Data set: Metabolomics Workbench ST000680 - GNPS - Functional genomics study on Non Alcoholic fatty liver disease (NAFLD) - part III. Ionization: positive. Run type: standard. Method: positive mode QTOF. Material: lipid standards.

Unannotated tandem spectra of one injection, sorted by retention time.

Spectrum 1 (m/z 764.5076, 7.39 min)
s [above 50% of base peak]: 579.5300 | w [below 15%]: 184.0739

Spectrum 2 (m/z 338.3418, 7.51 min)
s [above 50% of base peak]: 59.0622 338.3435 | m [15-50%]: 60.0827 | w [below 15%]: 60.0638 72.0791 81.0717 114.0963 280.0918 321.3140

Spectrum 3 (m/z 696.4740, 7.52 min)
s [above 50% of base peak]: 581.5362 | w [below 15%]: 511.2623 579.5251 580.5151 580.5377 623.3791 679.4229 679.4593 679.5266

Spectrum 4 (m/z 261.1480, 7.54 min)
s [above 50% of base peak]: 98.9739 159.0330 160.0349 243.0573 | m [15-50%]: 98.9808 159.9028 243.1300

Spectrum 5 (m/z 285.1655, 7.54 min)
s [above 50% of base peak]: 181.0075 181.0189 229.0978 | m [15-50%]: 100.0407 199.0324 | w [below 15%]: 123.0772 142.0858 155.0350

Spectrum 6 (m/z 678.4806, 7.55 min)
s [above 50% of base peak]: 580.5369 678.4762 | m [15-50%]: 661.4491 | w [below 15%]: 291.2263 535.2932 607.3829 661.5276 663.4694

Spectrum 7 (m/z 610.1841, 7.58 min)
s [above 50% of base peak]: 610.1815 | m [15-50%]: 355.0669 | w [below 15%]: 147.0688 207.0268 221.0824 266.9930 281.0475 311.2583 326.9726 355.1009 371.1120 415.0400

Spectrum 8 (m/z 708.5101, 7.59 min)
s [above 50% of base peak]: 663.4515 708.5127 | m [15-50%]: 551.3236 607.3916 | w [below 15%]: 439.2023 495.2642

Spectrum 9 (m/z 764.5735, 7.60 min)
s [above 50% of base peak]: 764.5712 | m [15-50%]: 102.1287 579.5345 663.4554 | w [below 15%]: 495.2671 551.3273 607.3892 762.1346

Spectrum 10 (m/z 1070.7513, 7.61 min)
s [above 50% of base peak]: 663.4534 | m [15-50%]: 680.4741 1070.7552 | w [below 15%]: 551.3246 607.3925

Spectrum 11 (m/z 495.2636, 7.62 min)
s [above 50% of base peak]: 495.2658 | m [15-50%]: 383.1369 439.1989 | w [below 15%]: 327.0816 383.1672 413.2501 413.2756

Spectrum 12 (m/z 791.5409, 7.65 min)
s [above 50% of base peak]: 129.1017 184.0731 | m [15-50%]: 185.0759 | w [below 15%]: 87.0548 685.4789

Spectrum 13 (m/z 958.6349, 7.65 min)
s [above 50% of base peak]: 663.4525 | m [15-50%]: 607.3875 680.4836 | w [below 15%]: 495.2623 551.3265 958.6364

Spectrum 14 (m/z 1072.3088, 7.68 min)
s [above 50% of base peak]: 1072.3091 | w [below 15%]: 221.0847 223.0630 266.9984 281.0514 297.0845 341.0165 355.0700 371.1011 415.0392 429.0892 445.1206 503.1080 519.1389 577.1235 664.4520 815.2150 1021.2383 1037.2720

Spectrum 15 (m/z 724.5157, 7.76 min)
s [above 50% of base peak]: 664.4546 724.5165 | m [15-50%]: 608.3960 | w [below 15%]: 495.2659 496.2695 551.3277 552.3326 607.3894 663.4576

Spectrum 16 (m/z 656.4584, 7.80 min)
s [above 50% of base peak]: 309.0439 591.3614 591.3825 | m [15-50%]: 281.0154 549.2917 621.4163 621.4490 639.4225 | w [below 15%]: 252.9898 281.0355 297.0062 323.1032 325.0378 337.0828 351.1251 579.3487 603.4034 609.3920 639.4503

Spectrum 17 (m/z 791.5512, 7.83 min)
s [above 50% of base peak]: 791.5508 | m [15-50%]: 129.1019 | w [below 15%]: 87.0584 184.0707 185.0767 671.2543 685.4141 685.4525 749.3038

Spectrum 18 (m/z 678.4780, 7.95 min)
s [above 50% of base peak]: 678.4828 | m [15-50%]: 580.5364 | w [below 15%]: 89.0609 133.0907 211.1275 291.2403 335.2566 580.5723 661.4312 661.4664

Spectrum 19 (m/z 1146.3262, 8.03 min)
s [above 50% of base peak]: 1146.3265 | w [below 15%]: 221.0839 223.0628 266.9993 281.0500 295.1037 297.0828 341.0178 355.0694 371.1010 415.0371 429.0887 445.1201 503.1061 519.1386 577.1289 651.1445 889.2312 1095.2599 1111.2897 1142.6636

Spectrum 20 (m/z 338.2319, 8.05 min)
s [above 50% of base peak]: 59.0625 | m [15-50%]: 60.0823 321.3141 | w [below 15%]: 57.0714 60.0630 88.1148 128.1073 149.0193 171.1382 177.1644 256.2665 275.1970 279.1635 296.9527 303.2953 303.3199 321.3209

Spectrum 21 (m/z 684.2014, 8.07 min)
s [above 50% of base peak]: 684.2026 | m [15-50%]: 429.0881 | w [below 15%]: 73.0497 147.0654 207.0314 221.0826 266.9980 281.0493 295.1079 341.0173 355.0687 400.9810 489.0564 667.4830

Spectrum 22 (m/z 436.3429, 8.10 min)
s [above 50% of base peak]: 149.0209 377.1201 391.2791 391.2942 | m [15-50%]: 167.0382 377.1356 | w [below 15%]: 71.0894 217.0567 356.9264 419.3156

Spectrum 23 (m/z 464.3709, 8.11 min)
s [above 50% of base peak]: 464.3751 | m [15-50%]: 74.0975 | w [below 15%]: 88.1144 343.0090 446.0675 447.1323

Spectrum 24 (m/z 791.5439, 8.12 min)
s [above 50% of base peak]: 791.5508 | m [15-50%]: 129.1029 | w [below 15%]: 87.0591 602.4971

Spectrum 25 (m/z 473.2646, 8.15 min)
s [above 50% of base peak]: 473.2619 | m [15-50%]: 413.2646 | w [below 15%]: 59.0636 88.1088 195.0711 195.0889 249.0238 301.1386 303.0001 315.2033 352.8578 352.9639 377.1254 378.9212 384.9388 412.8962 414.2743 415.2795 438.2659 454.8958 455.3708 456.3547

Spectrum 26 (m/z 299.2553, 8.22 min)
s [above 50% of base peak]: 130.9391 186.9990 | m [15-50%]: 153.0096 243.0596 299.2514 | w [below 15%]: 59.0611 96.9409 96.9523 151.0242 282.1761

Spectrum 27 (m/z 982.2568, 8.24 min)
s [above 50% of base peak]: 982.2515 | w [below 15%]: 207.0298 223.0643 267.0039 281.0508 297.0840 341.0173 355.0704 371.1018 429.0869 445.1238 503.1133 519.1240

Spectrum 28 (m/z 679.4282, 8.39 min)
s [above 50% of base peak]: 511.2444 679.4364 | m [15-50%]: 567.3026 623.3684 | w [below 15%]: 399.1281 455.1771 455.2090 581.5399 607.3850 662.4471 662.4676 663.4486

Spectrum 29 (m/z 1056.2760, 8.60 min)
s [above 50% of base peak]: 1056.2749 | w [below 15%]: 223.0618 266.9983 281.0526 297.0819 341.0187 355.0706 371.1013 429.0903 445.1212 503.1077 519.1243 519.1435

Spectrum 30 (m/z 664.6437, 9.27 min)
s [above 50% of base peak]: 664.6466 | w [below 15%]: 360.3545 383.1399 439.2008 440.2142 495.2635 496.2709 551.3232 552.3333 607.4055 608.3991 629.5513 646.6449 662.5010

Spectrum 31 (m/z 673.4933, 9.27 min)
s [above 50% of base peak]: 638.6014 638.6257 | m [15-50%]: 638.5797 639.6169 | w [below 15%]: 495.2668

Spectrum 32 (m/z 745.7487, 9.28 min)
s [above 50% of base peak]: 745.7410 | m [15-50%]: 88.1136 | w [below 15%]: 88.0718 88.0817 641.6120 685.4412

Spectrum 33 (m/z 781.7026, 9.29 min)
s [above 50% of base peak]: 680.6182 | m [15-50%]: 746.6191 | w [below 15%]: 641.6114 696.6043 743.4631 746.6479 764.6198

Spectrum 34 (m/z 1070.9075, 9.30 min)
s [above 50% of base peak]: 413.2655 680.6211 1070.8955 | w [below 15%]: 663.4207 663.4503 680.5013

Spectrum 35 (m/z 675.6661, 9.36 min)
s [above 50% of base peak]: 640.6276 | w [below 15%]: 360.3515 658.6442 675.6623

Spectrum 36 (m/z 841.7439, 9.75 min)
s [above 50% of base peak]: 764.5050 776.5516 841.7544 | m [15-50%]: 281.0507 355.0658 371.0948 429.0977 737.4241 775.5628 781.4924 783.5928 794.5490 806.5856 | w [below 15%]: 223.0674 297.0797 356.0746 445.1205 503.1091 519.1318 748.5344 763.5063 775.5261 776.5035 781.4450 781.5259 783.4091 806.6898 824.6030

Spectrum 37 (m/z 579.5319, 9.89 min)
s [above 50% of base peak]: 301.1409 | w [below 15%]: 579.5326

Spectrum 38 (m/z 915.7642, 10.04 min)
s [above 50% of base peak]: 915.7645 | m [15-50%]: 355.0712 371.0983 429.0854 | w [below 15%]: 207.0310 223.0626 266.9932 281.0497 282.0410 297.0840 341.0172 342.0287 356.0686 372.1042 430.0892 445.1178 445.1377 446.1179 503.0984 519.1451

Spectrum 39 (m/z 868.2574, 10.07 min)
s [above 50% of base peak]: 868.2492 | m [15-50%]: 563.7939 564.7994 | w [below 15%]: 562.7940 564.8435 565.8058 610.8642 611.8738 612.8824 613.8853 783.6131 807.9355 807.9797 808.0479 808.3970 808.4698 808.6177 865.4760

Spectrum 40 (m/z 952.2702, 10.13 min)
s [above 50% of base peak]: 952.2692 | m [15-50%]: 281.0477 355.0710 371.1011 429.0905 445.1192 | w [below 15%]: 207.0311 221.0815 223.0654 267.0009 297.0838 326.9663 341.0176 356.0686 372.1114 415.0343 445.1499 503.0998 503.1283 519.1361 621.2877 651.1401 845.5491 845.5914 872.0411 875.5708 892.2480 905.6465

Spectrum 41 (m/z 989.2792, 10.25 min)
s [above 50% of base peak]: 989.2796 | m [15-50%]: 341.0146 355.0687 371.1045 429.0880 445.1240 | w [below 15%]: 207.0296 223.0640 266.9930 281.0495 297.0827 372.0884 415.0434 430.0817 503.1105 519.1337 864.5626 885.1917 907.2496 924.5812 929.1811 937.8403 954.6358

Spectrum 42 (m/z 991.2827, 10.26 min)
s [above 50% of base peak]: 991.2789 | m [15-50%]: 355.0687 371.1007 | w [below 15%]: 207.0323 266.9987 281.0501 282.0445 341.0147 356.0720 357.0598 357.0684 372.1013 373.0917 373.1094 429.0718 429.0860 429.1039 430.0875 431.0827 445.1219 446.0986 446.1268 447.1258 503.1046 519.1469 824.5062 906.2733 909.2339

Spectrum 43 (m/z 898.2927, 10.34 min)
s [above 50% of base peak]: 898.2965 | m [15-50%]: 594.8430 | w [below 15%]: 271.2426 575.4962 575.5366 592.8163 593.8340 593.8590 595.8467 596.8138 596.8412 596.8725 599.5018 609.8643 610.8660 611.8616 611.8826 612.8696 612.8911 613.8949 881.7532

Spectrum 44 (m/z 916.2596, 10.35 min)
s [above 50% of base peak]: 916.2587 | m [15-50%]: 611.8740 612.8876 | w [below 15%]: 609.8516 610.8558 610.8788 613.8898 614.8768 614.9001 615.8904 913.4095

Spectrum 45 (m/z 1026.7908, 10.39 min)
s [above 50% of base peak]: 1026.7944 | m [15-50%]: 355.0679 371.1028 925.3200 | w [below 15%]: 266.9947 281.0523 297.0904 341.0081 342.0276 356.0745 372.0977 429.0746 430.0865 445.1116 445.1326 446.1184 880.7569 881.7499 924.3091 925.2935 949.5756 949.6509 966.7409 974.2366 974.2619 986.2639 1009.6943 1009.8065

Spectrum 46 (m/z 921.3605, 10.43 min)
s [above 50% of base peak]: 614.8955 615.8983 616.9011 | m [15-50%]: 613.8918 | w [below 15%]: 611.8778 612.8853 617.9058 632.8541 633.8607 918.3611

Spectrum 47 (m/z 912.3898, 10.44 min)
s [above 50% of base peak]: 607.8521 608.8593 609.8658 610.8724 | m [15-50%]: 611.8765 612.8836 | w [below 15%]: 606.8453 613.8857

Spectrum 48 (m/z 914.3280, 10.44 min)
s [above 50% of base peak]: 914.3228 | m [15-50%]: 609.8650 610.8721 611.8779 612.8841 | w [below 15%]: 608.8585 613.8899 614.8867 911.3951

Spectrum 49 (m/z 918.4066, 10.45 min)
s [above 50% of base peak]: 613.8898 | m [15-50%]: 612.8842 614.8972 | w [below 15%]: 611.8808 611.9296 615.8940 915.4188

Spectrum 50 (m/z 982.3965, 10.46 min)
s [above 50% of base peak]: 922.2944 923.3016 924.3060 | m [15-50%]: 922.3149 | w [below 15%]: 88.1143 89.1208 281.0446 429.0941 635.8699 922.5475 923.3773

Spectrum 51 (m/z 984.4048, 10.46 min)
s [above 50% of base peak]: 984.4116 | m [15-50%]: 924.3099 | w [below 15%]: 86.0751 88.1135 88.9414 89.1172 918.2314 925.3134 925.3491 926.2970 926.3226
